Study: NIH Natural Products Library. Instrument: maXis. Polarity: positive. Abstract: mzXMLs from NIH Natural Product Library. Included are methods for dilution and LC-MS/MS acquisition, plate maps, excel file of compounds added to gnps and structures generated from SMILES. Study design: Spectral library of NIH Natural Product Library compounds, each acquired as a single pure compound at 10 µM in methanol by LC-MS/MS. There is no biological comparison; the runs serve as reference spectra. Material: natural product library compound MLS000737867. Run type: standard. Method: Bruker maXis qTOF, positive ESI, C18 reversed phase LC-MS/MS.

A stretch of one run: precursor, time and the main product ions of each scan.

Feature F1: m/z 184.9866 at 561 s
strong (>30%): 98.9624 116.9695 155.9713 132.9446 116.9540 118.9669 102.9333 148.9613 113.9625 157.0754 170.0850 104.0286 150.9477 168.0749 127.9618 114.9602 100.9554 126.9667

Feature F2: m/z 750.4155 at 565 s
strong (>30%): 711.3741 693.3446 709.3880 246.9105 571.2695 638.3446 674.7015 710.3900 728.6406 239.0276 474.7368 693.3806 709.5926 637.7514 204.9278 401.1864 654.3134 631.4291

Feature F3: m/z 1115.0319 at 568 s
strong (>30%): 194.0336
medium (5-30%): 178.0261 197.0306 798.9909 764.1064 1037.4683 196.0377 167.0010 176.0255 944.9928 192.0230 193.8891 757.7708 914.5890 1029.5918 672.7644 193.0337 259.9861

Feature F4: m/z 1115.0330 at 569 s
strong (>30%): 194.0365 196.0332
medium (5-30%): 193.0058 179.0258 104.9197 994.5211 290.1517 165.0185 651.1804 918.9690 150.8918 193.9332 206.0260 1115.0292 202.0129 195.8420 221.1018 955.5382

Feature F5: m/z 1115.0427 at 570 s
strong (>30%): 194.0334 196.0342 195.0367
medium (5-30%): 156.1712 202.0004 212.0049 1024.3910 174.9822 204.0311 192.0252 195.9755 206.0229 162.8573 880.4702 160.9958 811.0167 193.9995 1001.9146

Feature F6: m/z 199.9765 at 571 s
strong (>30%): 129.9779 117.9357 132.9629 138.9522 127.8830 176.9756 106.9908 130.9612 114.9546 141.9549 158.9768 189.9458 128.9521
medium (5-30%): 145.9523 155.9772 101.9502 113.9858

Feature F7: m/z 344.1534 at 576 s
strong (>30%): 265.0842 171.8790 255.0639 158.0674 246.8007 280.0822 109.9718 283.0959 197.0331 229.0560 231.0545 268.0966 286.0976 210.0679 169.9172 297.0923 215.1348 179.0577

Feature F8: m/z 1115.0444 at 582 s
strong (>30%): 194.0343 196.0314
medium (5-30%): 192.0188 172.8066 174.0149 848.6665 936.6223 768.6180 160.9885 176.9996 130.9670 150.9967 193.0252 634.5832 197.0332 165.7967 973.5625 989.3247

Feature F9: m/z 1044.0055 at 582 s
strong (>30%): 122.9965 190.7699 194.0330 141.0082 842.5375
medium (5-30%): 150.9845 847.5305 124.9984 580.6739 839.3977 721.6939 783.6441 816.5422

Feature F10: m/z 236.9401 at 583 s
strong (>30%): 183.9135 195.9202 178.9228 175.0089 134.9326 165.9045
medium (5-30%): 168.9264 178.9966 206.8526 160.9153 133.9150 149.9031 176.9309 228.8605 234.9556 140.0786 193.9001

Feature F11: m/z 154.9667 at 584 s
strong (>30%): 112.9536

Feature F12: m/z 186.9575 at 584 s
strong (>30%): 128.9365 161.1053 128.9658 169.0803 111.0431 147.0968 173.1207 145.0642 136.9514 143.0623 161.9090 164.9495 148.0931 100.9301 131.9643 167.8661 107.9028 116.9738

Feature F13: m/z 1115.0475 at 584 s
strong (>30%): 194.0353 196.0348 195.0389 226.9974 174.0070
medium (5-30%): 175.2059 204.0197 206.0203 176.0265 197.0432 291.2002 777.8825 196.0064 977.8831 223.9937 931.9379 957.5140 597.8877

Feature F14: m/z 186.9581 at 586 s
strong (>30%): 116.9716 171.0970 107.0670 155.0639 106.9456 142.9432 162.1064 118.9674 170.0702 122.9642 141.9597 160.9050 126.8969 147.0871 133.0754 161.1079 116.9307 100.9339

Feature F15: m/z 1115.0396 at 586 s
strong (>30%): 194.0317
medium (5-30%): 196.0309 195.0358 159.9898 135.0087 151.9004 151.9740 197.0373 986.3525 202.0175 959.9845 148.9783 174.0042 185.1624 759.6826 804.5460 816.2571 751.7055

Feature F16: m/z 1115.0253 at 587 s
strong (>30%): 194.0361 196.0339
medium (5-30%): 176.0229 542.1880 760.4398 570.2177 745.1336 197.0246 118.9690 678.0286 1112.3715 1071.4664 138.0716 288.9323 818.4250 865.0775 202.0175 1067.7496

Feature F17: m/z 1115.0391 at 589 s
strong (>30%): 194.0348 196.0332
medium (5-30%): 176.0239 107.9649 133.9863 178.0285 496.8262 226.9494 122.8779 195.0374 929.4788 193.0113 923.5721 976.0418 262.2855 264.9514 790.7078 1089.8783

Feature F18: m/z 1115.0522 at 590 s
strong (>30%): 194.0345
medium (5-30%): 107.9691 195.0331 196.0316 191.1853 758.5212 771.7117 206.0290 291.1360 923.5184 197.0333 190.7783 814.5308 937.4576 1048.5555 922.0009 192.0229 1065.8271

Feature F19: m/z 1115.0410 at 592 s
strong (>30%): 196.0331 194.0325
medium (5-30%): 153.9905 176.0348 884.6118 133.9842 428.8723 807.6221 856.5135 195.0522 192.0231 659.5989 710.6911 361.0253 873.5357 197.0343 245.9297 744.3969

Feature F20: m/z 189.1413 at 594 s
strong (>30%): 189.1392 161.1078
medium (5-30%): 128.9366 159.8468 130.0056 106.0626 103.9193 147.0923 98.9722 136.9564 117.0473 148.0958 173.1050 96.9609 174.9669

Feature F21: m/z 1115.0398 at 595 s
strong (>30%): 194.0364
medium (5-30%): 471.2527 196.0335 197.0447 148.9957 192.0148 940.4286 211.9940 187.0553 226.9888 797.5350 567.7361 195.0438 1041.6978 939.6475 976.6343 1063.7825 857.4573

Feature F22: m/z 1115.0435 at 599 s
strong (>30%): 194.0385 196.0300 196.0510
medium (5-30%): 126.0286 1015.6144 912.2362 992.8651 631.6087 835.8842 872.5463 1009.8634 566.6972 840.0208 887.5074 192.0200 962.5093 1008.4914 1010.5909
